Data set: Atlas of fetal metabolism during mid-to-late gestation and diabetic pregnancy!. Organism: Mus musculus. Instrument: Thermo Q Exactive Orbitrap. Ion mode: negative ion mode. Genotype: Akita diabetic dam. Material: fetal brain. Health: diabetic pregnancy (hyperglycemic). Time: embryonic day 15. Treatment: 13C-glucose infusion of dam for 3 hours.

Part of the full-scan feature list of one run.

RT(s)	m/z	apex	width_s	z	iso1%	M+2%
1094	348.387	7.4e4	31	2	62	-
1094	696.775	7.2e4	18	-	-	-
1094	760.749	7.1e4	21	-	-	-
1094	526.826	6.9e4	28	-	-	-
1094	368.383	6.9e4	28	2	70	-
1094	877.704	6.6e4	21	-	-	-
1094	683.437	6.3e4	18	-	-	-
1094	732.090	6.3e4	14	-	-	-
1094	178.974	6.2e4	52	-	-	-
1094	707.766	5.9e4	21	-	-	-
1094	754.080	5.8e4	14	-	-	-
1094	897.702	5.5e4	14	-	-	-
1094	652.788	5.0e4	24	-	-	-
1094	538.819	4.5e4	24	-	-	-
1094	613.296	4.1e4	21	-	-	-
1094	813.731	4.0e4	18	-	-	-
1094	666.278	4.0e4	21	-	-	-
1094	758.750	3.8e4	21	-	-	-
1094	855.722	3.8e4	18	-	-	-
1094	686.274	3.8e4	18	2	63	-
1094	580.311	3.8e4	14	2	87	-
1094	560.314	3.7e4	21	2	84	-
1094	719.261	3.6e4	21	-	-	-
1094	866.712	3.6e4	21	-	-	-
1094	100.977	3.2e4	31	-	-	-
1094	633.292	3.0e4	11	2	95	-
1094	140.932	2.9e4	28	-	-	-
1094	704.761	2.9e4	24	-	-	-
1094	389.876	2.9e4	18	-	-	-
1094	144.927	2.7e4	24	-	-	-
1094	188.911	2.6e4	17	-	-	-
1094	611.797	2.4e4	24	-	-	-
1094	91.637	2.3e4	14	-	-	-
1094	810.727	2.3e4	21	-	-	-
1094	472.848	2.0e4	21	-	-	-
1094	817.395	1.8e4	18	-	-	-
1094	293.919	1.8e4	31	-	-	-
1094	663.805	1.6e4	14	-	-	-
1098	200.956	1.6e5	62	-	-	-
1098	134.984	1.5e5	41	-	-	-
1098	277.924	1.1e5	31	-	-	-
1098	791.737	9.5e4	21	-	-	-
1098	268.924	7.5e4	34	-	-	-
1098	160.963	7.2e4	51	-	-	-
1098	122.962	6.5e4	24	-	-	-
1098	237.931	6.3e4	21	-	-	-
1098	844.719	6.1e4	18	-	-	-
1098	356.903	5.8e4	34	-	-	-
1098	246.942	5.6e4	21	-	-	-
1098	147.961	5.5e4	24	-	-	-
1098	983.669	5.2e4	14	-	-	-
1098	122.962	5.1e4	21	-	-	-
1098	789.401	4.9e4	14	-	-	-
1098	187.954	4.8e4	24	-	-	-
1098	715.752	4.2e4	24	-	-	-
1098	188.870	4.1e4	21	-	-	-
1098	100.970	4.0e4	24	-	-	-
1098	188.929	4.0e4	14	-	-	-
1098	852.711	3.9e4	21	-	-	-
1098	343.895	3.9e4	31	-	-	-
1098	165.972	3.6e4	28	-	-	-
1098	188.931	3.3e4	14	-	-	-
1098	253.926	3.0e4	24	-	-	-
1098	166.899	2.8e4	24	-	-	-
1098	166.949	2.8e4	21	-	-	-
1098	84.989	2.7e4	31	-	-	-
1098	184.953	2.7e4	45	-	-	-
1098	184.900	2.6e4	24	-	-	-
1098	655.287	2.6e4	18	-	-	-
1098	143.070	2.5e4	567	-	-	-
1098	166.980	2.4e4	14	-	-	-
1098	204.970	2.4e4	21	-	-	-
1098	164.977	2.2e4	17	-	-	-
1098	359.891	2.1e4	41	-	-	-
1098	99.005	2.1e4	45	-	-	-
1098	958.672	1.9e4	21	-	-	-
1102	145.982	2.1e5	28	-	-	-
1102	96.987	1.8e5	24	-	-	-
1102	101.012	1.6e5	35	-	-	-
1102	100.958	1.5e5	28	-	-	-
1102	100.000	1.3e5	35	-	-	-
1102	100.995	1.2e5	14	-	-	-
1102	102.988	1.1e5	35	-	-	-
1102	620.782	1.0e5	14	-	-	-
1102	100.988	9.7e4	24	-	-	-
1102	100.981	8.2e4	35	-	-	-
1102	693.759	7.6e4	17	1	32	-
1102	662.772	5.3e4	24	-	-	-
1102	124.000	5.1e4	31	-	-	-
1102	82.973	4.3e4	52	-	-	-
1102	143.031	4.2e4	35	-	-	-
1102	99.041	3.5e4	35	-	-	-
1102	100.989	3.4e4	35	-	-	-
1102	100.979	3.3e4	28	-	-	-
1102	832.709	3.3e4	21	-	-	-
1102	81.990	3.3e4	35	-	-	-
1102	228.956	3.2e4	21	-	-	-
1102	295.405	3.0e4	28	-	-	-
1102	183.024	2.9e4	28	-	-	-
1102	228.841	2.5e4	31	-	-	-
1102	821.717	2.4e4	21	1	73	-
1105	408.854	2.4e5	18	-	-	-
1105	355.872	2.3e5	14	-	-	-
1105	375.868	2.0e5	14	-	-	-
1105	628.769	1.6e5	14	-	-	-
1105	840.697	1.4e5	14	-	-	-
1105	673.763	1.2e5	14	-	-	-
1105	183.030	1.1e5	76	-	-	-
1105	734.733	9.8e4	14	-	-	-
1105	726.746	9.5e4	14	-	-	-
1105	100.981	9.4e4	24	-	-	-
1105	562.797	9.2e4	14	-	-	-
1105	587.795	9.2e4	14	-	-	-
1105	946.661	8.9e4	10	-	-	-
1105	567.799	8.4e4	10	-	-	-
1105	779.728	6.3e4	17	-	-	-
1105	640.778	6.0e4	17	1	38	-
1105	122.952	5.6e4	21	-	-	-
1105	461.836	5.3e4	14	-	-	-
1105	609.789	4.1e4	14	-	-	-
1105	150.961	2.7e4	17	-	-	-
1105	141.021	2.7e4	21	-	-	-
1105	292.908	2.1e4	59	-	-	-
1105	144.994	2.0e4	24	-	-	-
1105	166.935	1.8e4	27	-	-	-
1105	241.216	1.5e4	17	-	-	-
1108	456.833	1.6e5	14	-	-	-
1108	522.805	1.6e5	14	-	-	-
1108	101.011	1.6e5	28	-	-	-
1108	183.028	1.2e5	90	-	-	-
1108	100.996	9.9e4	17	-	-	-
1108	100.974	9.7e4	24	-	-	-
1108	363.859	8.3e4	14	-	-	-
1108	500.823	7.5e4	14	-	-	-
1108	372.877	4.0e4	14	-	-	-
1108	293.898	2.2e4	14	-	-	-
1108	152.034	2.0e4	83	-	-	-
1112	288.895	1.6e5	20	-	-	-
1112	246.903	5.4e4	20	-	-	-
1112	266.913	4.5e4	21	-	-	-
1112	328.887	3.6e4	14	-	-	-
1112	312.875	3.5e4	14	-	-	-
1112	282.902	2.6e4	17	-	-	-
1115	448.788	2.7e5	14	-	-	-
1115	366.843	2.4e5	17	-	-	-
1115	182.896	1.2e5	37	-	-	-
1115	222.923	1.1e5	41	-	-	-
1115	116.971	9.6e4	14	-	-	-
1115	178.933	8.6e4	24	-	-	-
1115	187.933	6.5e4	21	-	-	-
1115	388.851	5.6e4	14	-	-	-
1115	184.934	5.1e4	58	-	-	-
1115	184.895	3.7e4	127	-	-	-
1115	157.049	1.8e4	24	-	-	-
1119	304.869	2.3e5	31	-	-	-
1119	382.817	1.7e5	17	-	-	-
1119	464.762	1.6e5	14	-	-	-
1119	404.825	1.3e5	27	-	-	-
1119	262.877	1.1e5	30	-	-	-
1119	564.718	7.7e4	14	-	-	-
1119	216.930	7.1e4	38	-	-	-
1119	426.807	5.4e4	14	-	-	-
1119	466.760	4.1e4	20	-	-	-
1119	138.982	4.0e4	38	-	-	-
1119	306.867	4.0e4	27	-	-	-
1119	138.945	2.8e4	20	-	-	-
1122	116.991	1.7e5	14	-	-	-
1122	480.736	1.6e5	34	-	-	-
1122	182.936	1.1e5	93	-	-	-
1122	182.988	1.0e5	20	-	-	-
1122	244.931	8.9e4	38	-	-	-
1122	344.822	8.5e4	30	-	-	-
1122	160.893	8.4e4	31	-	-	-
1122	72.961	7.3e4	14	-	-	-
1122	482.734	5.6e4	31	-	-	-
1122	138.896	5.5e4	30	-	-	-
1122	116.968	5.2e4	27	-	-	-
1122	400.789	5.2e4	31	-	-	-
1122	160.940	5.1e4	27	-	-	-
1122	158.949	5.1e4	34	-	-	-
1122	504.781	4.8e4	31	-	-	-
1122	138.922	4.7e4	17	-	-	-
1122	602.674	4.5e4	14	-	-	-
1122	184.892	3.8e4	58	-	-	-
1122	444.778	2.9e4	31	-	-	-
1122	406.823	2.8e4	24	-	-	-
1122	182.865	2.8e4	20	-	-	-
1122	182.904	2.5e4	30	-	-	-
1125	398.791	1.6e5	31	-	-	-
1125	116.973	1.6e5	13	-	-	-
1125	161.956	1.1e5	38	-	-	-
1125	442.781	1.0e5	31	-	-	-
1125	160.925	9.4e4	20	-	-	-
1125	72.952	9.0e4	27	-	-	-
1125	580.692	7.9e4	45	-	-	-
1125	198.872	6.3e4	20	-	-	-
1125	642.692	4.5e4	31	-	-	-
1125	680.647	4.0e4	31	-	-	-
1125	618.647	3.8e4	41	-	-	-
1125	582.690	3.7e4	31	-	-	-
